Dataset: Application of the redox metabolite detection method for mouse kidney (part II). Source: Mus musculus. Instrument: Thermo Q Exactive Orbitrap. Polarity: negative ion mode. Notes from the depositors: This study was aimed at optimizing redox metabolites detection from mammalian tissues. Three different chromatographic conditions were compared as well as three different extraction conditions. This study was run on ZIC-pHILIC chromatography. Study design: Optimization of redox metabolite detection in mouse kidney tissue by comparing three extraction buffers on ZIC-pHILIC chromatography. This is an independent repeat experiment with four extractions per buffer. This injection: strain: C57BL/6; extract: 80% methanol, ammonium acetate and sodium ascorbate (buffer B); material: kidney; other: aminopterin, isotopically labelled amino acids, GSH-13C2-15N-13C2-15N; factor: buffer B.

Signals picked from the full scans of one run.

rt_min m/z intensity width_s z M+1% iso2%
9.93 412.079 8.3e4 6 - - -
9.93 509.092 8.0e4 7 - - -
9.94 326.026 5.1e5 9 - - -
9.94 257.126 4.8e5 11 - - -
9.94 391.029 2.0e5 10 - - -
9.94 272.054 1.8e5 9 - - -
9.94 462.114 1.7e5 6 - - -
9.94 212.963 1.3e5 17 - - -
9.94 158.994 1.1e5 7 - - -
9.94 513.123 1.1e5 11 - - -
9.94 326.961 1.1e5 13 - - -
9.94 158.127 1.0e5 39 - - -
9.94 472.063 8.7e4 7 - - -
9.94 231.016 8.5e4 17 - - -
9.94 260.023 8.4e4 12 - - -
9.94 362.050 8.3e4 9 - - -
9.94 515.034 8.1e4 4 - - -
9.94 359.964 7.9e4 6 - - -
9.94 261.002 7.8e4 4 - - -
9.94 518.070 7.4e4 11 - - -
9.96 286.060 3.2e5 4 - - -
9.96 318.096 2.7e5 6 - - -
9.96 340.126 1.2e5 6 - - -
9.96 296.021 9.4e4 6 - - -
9.96 192.988 6.6e5 15 - - -
9.96 402.987 5.9e5 8 - - -
9.96 365.003 2.3e5 9 - - -
9.96 609.088 2.3e5 12 - - -
9.96 382.048 1.9e5 11 - - -
9.96 371.020 1.5e5 8 - - -
9.96 160.025 9.2e4 10 - - -
9.96 366.966 8.4e4 8 - - -
9.96 448.995 7.6e4 13 - - -
9.96 376.055 7.4e4 7 - - -
9.96 537.016 7.3e4 6 - - -
9.96 362.032 7.2e4 9 - - -
9.98 401.026 5.5e5 9 1 16 -
9.98 598.037 4.3e5 9 1 24 -
9.98 384.977 1.1e5 8 - - -
9.98 581.044 9.0e4 9 - - -
9.99 319.044 6.1e5 10 1 10 -
9.99 176.057 4.0e5 16 - - -
9.99 495.101 4.0e5 13 2 37 -
9.99 219.015 3.7e5 15 - - -
9.99 271.931 3.6e5 9 1 18 -
9.99 853.058 1.8e5 9 - - -
9.99 333.024 1.5e5 8 - - -
9.99 274.003 1.5e5 12 - - -
9.99 171.103 1.4e5 57 - - -
9.99 268.937 1.3e5 9 - - -
9.99 117.015 1.3e5 9 - - -
9.99 327.030 1.1e5 10 - - -
9.99 272.930 9.6e4 10 - - -
9.99 365.052 8.1e4 12 - - -
9.99 275.042 7.9e4 16 - - -
9.99 135.045 7.8e4 38 - - -
9.99 351.006 7.7e4 8 - - -
9.99 96.985 7.5e4 43 - - -
10.01 230.015 2.0e5 11 - - -
10.01 334.126 1.5e5 15 - - -
10.01 620.022 1.5e5 9 - - -
10.01 404.991 1.3e5 8 - - -
10.01 348.034 1.3e5 8 - - -
10.02 91.022 6.5e5 194 - - -
10.02 194.906 5.1e5 30 - - -
10.02 211.001 4.9e5 15 - - -
10.02 290.968 4.6e5 11 - - -
10.02 448.005 4.4e5 14 1 9 -
10.02 347.060 3.0e5 16 1 20 -
10.02 348.909 1.9e5 8 - - -
10.02 372.963 1.8e5 7 - - -
10.02 212.508 1.7e5 16 - - -
10.02 117.929 1.3e5 13 - - -
10.02 290.945 1.3e5 11 - - -
10.02 216.135 1.2e5 17 - - -
10.02 228.945 1.2e5 14 - - -
10.02 334.055 1.0e5 10 - - -
10.02 103.040 1.0e5 19 - - -
10.02 139.001 9.5e4 14 - - -
10.02 328.937 9.5e4 5 - - -
10.02 463.969 8.9e4 14 - - -
10.02 216.945 7.8e4 10 - - -
10.02 195.906 7.1e4 8 - - -
10.04 337.056 2.8e5 14 - - -
10.04 421.039 1.3e5 10 - - -
10.04 504.000 9.1e4 10 - - -
10.06 422.955 4.0e5 10 1 21 -
10.06 162.041 3.9e5 27 - - -
10.06 466.003 3.6e5 15 1 28 14
10.06 446.119 1.6e5 9 - - -
10.06 470.084 1.5e5 5 - - -
10.06 447.991 1.5e5 15 - - -
10.06 426.053 1.3e5 13 1 35 -
10.06 142.999 1.1e5 15 - - -
10.06 329.732 1.1e5 10 3 58 -
10.06 409.044 9.7e4 18 1 30 -
10.06 221.067 9.5e4 5 - - -
10.06 465.066 9.3e4 11 - - -
10.06 553.048 8.7e4 10 - - -
10.06 555.011 7.9e4 9 - - -
